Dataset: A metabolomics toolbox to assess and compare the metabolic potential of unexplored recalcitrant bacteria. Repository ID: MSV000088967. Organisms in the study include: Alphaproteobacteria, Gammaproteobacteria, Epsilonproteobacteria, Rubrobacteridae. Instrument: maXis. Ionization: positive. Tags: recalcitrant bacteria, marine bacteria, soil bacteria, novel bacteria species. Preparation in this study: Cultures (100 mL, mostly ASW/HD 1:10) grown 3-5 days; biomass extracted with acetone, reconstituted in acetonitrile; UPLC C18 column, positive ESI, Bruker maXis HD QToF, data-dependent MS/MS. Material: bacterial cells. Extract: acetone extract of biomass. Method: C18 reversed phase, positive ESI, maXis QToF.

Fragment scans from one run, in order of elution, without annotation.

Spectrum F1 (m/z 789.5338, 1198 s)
789.5338 : 1.00
507.2780 : 0.01
579.2991 : 0.01

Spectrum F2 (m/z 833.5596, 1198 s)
833.5592 : 1.00
551.3035 : 0.02
623.3242 : 0.01
637.3416 : 0.01

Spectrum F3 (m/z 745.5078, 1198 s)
745.5067 : 1.00
463.2513 : 0.01
535.2717 : 0.01

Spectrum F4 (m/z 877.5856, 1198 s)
877.5852 : 1.00
595.3289 : 0.02
667.3508 : 0.01
596.3323 : 0.01
681.3669 : 0.01

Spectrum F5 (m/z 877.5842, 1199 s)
877.5862 : 1.00
595.3299 : 0.02
667.3513 : 0.01

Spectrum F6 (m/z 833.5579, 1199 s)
833.5592 : 1.00
551.3034 : 0.01
623.3251 : 0.01

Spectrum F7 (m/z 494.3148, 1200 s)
494.3139 : 1.00
309.2790 : 0.07
310.2822 : 0.02
89.0597 : 0.02
133.0860 : 0.02
177.1122 : 0.01

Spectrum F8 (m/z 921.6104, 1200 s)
921.6123 : 1.00
639.3562 : 0.02
711.3776 : 0.01

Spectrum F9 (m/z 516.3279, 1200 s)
516.3267 : 1.00
309.2792 : 0.06
310.2826 : 0.02
89.0598 : 0.01
133.0861 : 0.01

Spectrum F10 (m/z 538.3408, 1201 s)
538.3396 : 1.00
309.2793 : 0.06
310.2823 : 0.01
89.0600 : 0.01
133.0860 : 0.01

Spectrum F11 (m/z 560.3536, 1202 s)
560.3535 : 1.00
309.2796 : 0.06
310.2828 : 0.01
89.0600 : 0.01
133.0860 : 0.01
494.3149 : 0.01

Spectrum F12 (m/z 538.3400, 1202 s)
538.3399 : 1.00
309.2795 : 0.07
310.2825 : 0.02
89.0599 : 0.01
133.0861 : 0.01

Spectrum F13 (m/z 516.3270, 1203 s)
516.3272 : 1.00
309.2795 : 0.05
310.2835 : 0.01
133.0859 : 0.01
89.0599 : 0.01

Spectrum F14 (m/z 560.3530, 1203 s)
560.3533 : 1.00
309.2792 : 0.05
310.2829 : 0.01
133.0865 : 0.01
89.0594 : 0.01

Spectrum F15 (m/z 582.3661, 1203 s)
582.3661 : 1.00
309.2793 : 0.06
310.2827 : 0.01
89.0598 : 0.01
133.0860 : 0.01
516.3269 : 0.01
516.8291 : 0.01

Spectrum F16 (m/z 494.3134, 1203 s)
494.3146 : 1.00
309.2795 : 0.05
89.0598 : 0.01
133.0861 : 0.01
310.2831 : 0.01
177.1136 : 0.01

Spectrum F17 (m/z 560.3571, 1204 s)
560.3540 : 1.00
309.2798 : 0.05
310.2828 : 0.02
89.0598 : 0.01
133.0862 : 0.01

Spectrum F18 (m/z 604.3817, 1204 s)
604.3806 : 1.00
309.2798 : 0.04
310.2826 : 0.01
538.3422 : 0.01
89.0600 : 0.01
133.0860 : 0.01
538.8431 : 0.01

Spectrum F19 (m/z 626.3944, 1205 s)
626.3941 : 1.00
309.2798 : 0.05
560.3539 : 0.02
560.8573 : 0.01
310.2840 : 0.01
89.0599 : 0.01
133.0862 : 0.01
166.0903 : 0.01

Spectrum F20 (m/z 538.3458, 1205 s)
538.3416 : 1.00
309.2801 : 0.05
310.2831 : 0.01
89.0597 : 0.01

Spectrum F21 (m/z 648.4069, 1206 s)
648.4074 : 1.00
309.2803 : 0.05
582.3671 : 0.02
582.8687 : 0.02
310.2836 : 0.01
177.1125 : 0.01
89.0604 : 0.01
133.0872 : 0.01
583.3730 : 0.01

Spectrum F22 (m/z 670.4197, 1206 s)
670.4216 : 1.00
309.2795 : 0.03
604.3812 : 0.03
604.8838 : 0.02
605.3849 : 0.01
310.2849 : 0.01
90.9768 : 0.01

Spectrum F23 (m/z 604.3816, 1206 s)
604.3806 : 1.00
309.2795 : 0.04
310.2832 : 0.01
538.3394 : 0.01
265.9629 : 0.01
133.0860 : 0.01
89.0602 : 0.01
226.9526 : 0.01
90.9769 : 0.01

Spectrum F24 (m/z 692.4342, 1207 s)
692.4335 : 1.00
626.3945 : 0.05
309.2804 : 0.04
626.8950 : 0.04
90.9766 : 0.02
89.0596 : 0.01

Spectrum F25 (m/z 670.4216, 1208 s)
670.4202 : 1.00
309.2789 : 0.03
604.3807 : 0.03
604.8813 : 0.02
265.9646 : 0.01

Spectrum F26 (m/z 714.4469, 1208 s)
714.4458 : 1.00
648.9084 : 0.04
648.4100 : 0.04
309.2791 : 0.03
226.9520 : 0.03
90.9769 : 0.02

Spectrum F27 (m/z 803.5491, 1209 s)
803.5497 : 1.00
736.4562 : 0.04

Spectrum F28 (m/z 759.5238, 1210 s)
759.5236 : 1.00
226.9526 : 0.06

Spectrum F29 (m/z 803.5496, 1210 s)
803.5505 : 1.00
226.9523 : 0.03

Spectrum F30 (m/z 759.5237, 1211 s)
759.5239 : 1.00
226.9507 : 0.03

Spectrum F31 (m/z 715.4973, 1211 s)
715.4978 : 1.00
226.9509 : 0.02

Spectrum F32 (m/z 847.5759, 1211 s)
847.5771 : 1.00
845.5616 : 0.05
226.9513 : 0.03

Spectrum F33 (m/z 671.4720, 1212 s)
671.4717 : 1.00
669.4136 : 0.05
265.9631 : 0.03
669.9162 : 0.03
226.9525 : 0.03

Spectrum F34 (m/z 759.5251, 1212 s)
759.5251 : 1.00
226.9524 : 0.04

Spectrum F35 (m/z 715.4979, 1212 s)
715.4975 : 1.00
226.9523 : 0.04
713.4369 : 0.03

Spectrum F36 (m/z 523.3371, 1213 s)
523.3358 : 1.00
184.8890 : 0.03
309.2781 : 0.02

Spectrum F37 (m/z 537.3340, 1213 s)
537.3335 : 1.00
309.2800 : 0.04
265.9633 : 0.03
226.9522 : 0.01
129.9884 : 0.01
87.0439 : 0.01
310.2848 : 0.01

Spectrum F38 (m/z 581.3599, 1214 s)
581.3595 : 1.00
579.3618 : 0.07
309.2786 : 0.03
87.0443 : 0.02
515.3195 : 0.01
516.3297 : 0.01
545.8510 : 0.01
242.9269 : 0.01

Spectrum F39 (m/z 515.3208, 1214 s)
515.3203 : 1.00
309.2797 : 0.03
242.9261 : 0.01

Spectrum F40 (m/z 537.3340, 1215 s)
537.3333 : 1.00
309.2802 : 0.03
265.9638 : 0.02
87.0446 : 0.02
310.2830 : 0.01
226.9525 : 0.01
129.9889 : 0.01

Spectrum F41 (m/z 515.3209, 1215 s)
515.3196 : 1.00
309.2797 : 0.03
310.2839 : 0.01
87.0443 : 0.01

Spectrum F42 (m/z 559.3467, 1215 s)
559.3463 : 1.00
557.3488 : 0.06
309.2791 : 0.03
87.0443 : 0.01
493.3069 : 0.01
226.9510 : 0.01

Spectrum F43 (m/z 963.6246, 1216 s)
963.6249 : 1.00
753.3905 : 0.01
681.3709 : 0.01

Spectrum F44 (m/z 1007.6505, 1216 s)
1007.6495 : 1.00
1005.6679 : 0.02
1004.6586 : 0.01
226.9526 : 0.01
725.3953 : 0.01
90.9764 : 0.01

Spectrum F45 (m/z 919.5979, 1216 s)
919.5980 : 1.00
637.3428 : 0.01
226.9524 : 0.01
90.9769 : 0.01

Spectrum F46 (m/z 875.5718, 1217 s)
875.5720 : 1.00
665.3361 : 0.01

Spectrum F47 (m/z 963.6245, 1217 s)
963.6241 : 1.00
961.6385 : 0.02
681.3700 : 0.01
90.9764 : 0.01
960.6309 : 0.01
753.3932 : 0.01

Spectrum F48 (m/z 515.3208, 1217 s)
515.3202 : 1.00
309.2800 : 0.02
87.0437 : 0.01

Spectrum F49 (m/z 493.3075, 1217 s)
493.3063 : 1.00
309.2806 : 0.02

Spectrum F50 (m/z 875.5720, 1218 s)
875.5709 : 1.00
593.3130 : 0.01
226.9522 : 0.01

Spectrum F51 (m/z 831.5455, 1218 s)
831.5449 : 1.00
226.9528 : 0.01
549.2920 : 0.01

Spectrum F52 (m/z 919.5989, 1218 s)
919.5980 : 1.00
917.6089 : 0.03
916.6148 : 0.01

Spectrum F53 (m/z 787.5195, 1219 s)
787.5189 : 1.00
226.9512 : 0.01

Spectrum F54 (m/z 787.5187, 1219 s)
787.5178 : 1.00
226.9515 : 0.01
90.9766 : 0.01

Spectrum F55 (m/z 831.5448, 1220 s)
831.5453 : 1.00
226.9528 : 0.01
90.9769 : 0.01
829.5629 : 0.01

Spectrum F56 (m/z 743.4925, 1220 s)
743.4930 : 1.00
226.9526 : 0.02
265.9639 : 0.01

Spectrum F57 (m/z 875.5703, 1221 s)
875.5715 : 1.00
873.5861 : 0.08
872.5843 : 0.03
90.9770 : 0.02
226.9512 : 0.02

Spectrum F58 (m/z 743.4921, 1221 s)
743.4919 : 1.00
226.9528 : 0.01
265.9637 : 0.01
90.9771 : 0.01
195.0040 : 0.01

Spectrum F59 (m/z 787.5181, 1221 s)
787.5187 : 1.00

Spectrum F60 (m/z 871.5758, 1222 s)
871.5768 : 1.00
309.2786 : 0.04
90.9766 : 0.03

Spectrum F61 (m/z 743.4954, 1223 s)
743.4937 : 1.00
226.9518 : 0.02
265.9640 : 0.01

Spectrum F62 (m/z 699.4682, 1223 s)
699.4673 : 1.00
226.9528 : 0.06
90.9769 : 0.02
362.9276 : 0.01

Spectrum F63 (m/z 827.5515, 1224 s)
827.5502 : 1.00
226.9515 : 0.06
90.9772 : 0.05

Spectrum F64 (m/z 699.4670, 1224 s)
699.4666 : 1.00
226.9525 : 0.07
90.9768 : 0.02
362.9283 : 0.02

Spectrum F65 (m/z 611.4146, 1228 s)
611.4142 : 1.00
609.8901 : 0.08
609.3893 : 0.06

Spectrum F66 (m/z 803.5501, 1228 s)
803.5508 : 1.00
226.9529 : 0.04

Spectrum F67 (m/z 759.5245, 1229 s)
759.5236 : 1.00
226.9515 : 0.03

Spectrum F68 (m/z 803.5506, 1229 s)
803.5505 : 1.00
226.9529 : 0.03

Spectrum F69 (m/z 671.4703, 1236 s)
671.4713 : 1.00
265.9633 : 0.12
226.9517 : 0.08
90.9769 : 0.05

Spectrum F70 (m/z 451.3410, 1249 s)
451.3410 : 1.00
413.2676 : 0.04

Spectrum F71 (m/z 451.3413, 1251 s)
451.3404 : 1.00
413.2663 : 0.14

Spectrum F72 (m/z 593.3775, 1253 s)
593.3776 : 1.00
199.1333 : 0.02

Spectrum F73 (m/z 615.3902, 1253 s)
615.3908 : 1.00
199.1327 : 0.02

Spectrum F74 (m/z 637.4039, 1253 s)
637.4042 : 1.00
226.9515 : 0.15
90.9768 : 0.05
309.2785 : 0.03
199.1337 : 0.03
571.3646 : 0.03

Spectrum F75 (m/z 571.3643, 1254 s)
571.3640 : 1.00

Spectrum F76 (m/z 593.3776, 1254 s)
593.3785 : 1.00
199.1353 : 0.02

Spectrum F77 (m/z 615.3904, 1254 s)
615.3919 : 1.00
199.1321 : 0.03
549.3502 : 0.03
613.4299 : 0.02

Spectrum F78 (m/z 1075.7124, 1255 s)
1075.7133 : 1.00
793.4581 : 0.02
903.6043 : 0.02

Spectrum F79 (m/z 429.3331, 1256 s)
429.3324 : 1.00
226.9526 : 0.19
158.9646 : 0.17
90.9771 : 0.14

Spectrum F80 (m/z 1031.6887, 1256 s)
1031.6871 : 1.00
749.4289 : 0.02
1029.7130 : 0.02

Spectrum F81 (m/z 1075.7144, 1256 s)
1075.7136 : 1.00
429.3323 : 0.03
226.9528 : 0.03

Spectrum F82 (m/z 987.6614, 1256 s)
987.6619 : 1.00

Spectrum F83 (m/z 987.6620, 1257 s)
987.6617 : 1.00
985.6824 : 0.02
226.9539 : 0.02

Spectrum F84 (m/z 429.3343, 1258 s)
429.3323 : 1.00
158.9646 : 0.40
226.9525 : 0.38
90.9770 : 0.32

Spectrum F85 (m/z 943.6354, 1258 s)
943.6353 : 1.00
90.9769 : 0.01

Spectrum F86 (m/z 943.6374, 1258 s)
943.6349 : 1.00
226.9526 : 0.01

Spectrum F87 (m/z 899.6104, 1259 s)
899.6100 : 1.00

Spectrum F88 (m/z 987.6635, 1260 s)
987.6631 : 1.00
985.6746 : 0.03

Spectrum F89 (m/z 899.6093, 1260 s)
899.6089 : 1.00

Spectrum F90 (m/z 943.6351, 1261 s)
943.6351 : 1.00
941.6534 : 0.04

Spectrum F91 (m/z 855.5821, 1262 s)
855.5814 : 1.00
